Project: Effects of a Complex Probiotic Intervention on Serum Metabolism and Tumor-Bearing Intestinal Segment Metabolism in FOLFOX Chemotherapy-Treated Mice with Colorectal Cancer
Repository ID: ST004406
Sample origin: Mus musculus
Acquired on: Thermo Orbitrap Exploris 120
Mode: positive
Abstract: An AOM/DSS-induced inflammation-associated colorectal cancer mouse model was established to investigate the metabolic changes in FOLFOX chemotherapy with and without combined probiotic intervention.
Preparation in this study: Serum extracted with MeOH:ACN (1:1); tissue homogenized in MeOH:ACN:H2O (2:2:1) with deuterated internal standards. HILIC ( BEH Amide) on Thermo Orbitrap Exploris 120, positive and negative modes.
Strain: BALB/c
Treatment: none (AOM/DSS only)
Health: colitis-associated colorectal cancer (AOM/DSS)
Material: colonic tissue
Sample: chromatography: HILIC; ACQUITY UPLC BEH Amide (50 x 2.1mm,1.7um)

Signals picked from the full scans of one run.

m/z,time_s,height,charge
708.511,15,1.7e7,1
680.480,15,1.6e7,1
536.165,15,1.6e7,3
663.454,15,9.6e6,1
628.195,15,8.7e6,-
702.213,15,7.7e6,1
610.184,15,7.6e6,1
537.166,15,7.6e6,3
538.163,15,5.0e6,-
736.542,15,4.1e6,-
684.203,15,4.0e6,-
630.193,15,3.3e6,-
408.293,16,1.2e7,-
429.372,16,9.0e6,-
430.378,16,4.7e6,1
668.546,16,4.7e6,-
666.531,16,3.8e6,1
652.551,16,3.4e6,-
658.541,16,2.6e6,-
650.536,16,2.5e6,-
682.540,16,2.3e6,-
530.347,16,3.1e7,1
502.316,16,2.1e7,1
485.289,16,9.4e6,1
393.286,16,7.5e6,1
352.321,16,6.4e6,-
354.336,16,6.3e6,-
421.317,16,5.9e6,-
564.535,16,4.2e6,-
418.176,16,3.9e6,-
520.509,16,3.2e6,-
518.493,16,3.1e6,-
336.326,16,2.8e6,-
579.224,16,2.6e6,-
453.167,17,4.2e7,1
437.193,17,1.7e7,1
502.373,17,1.5e7,-
458.347,17,1.3e7,1
884.543,17,1.2e7,1
296.258,17,9.2e6,1
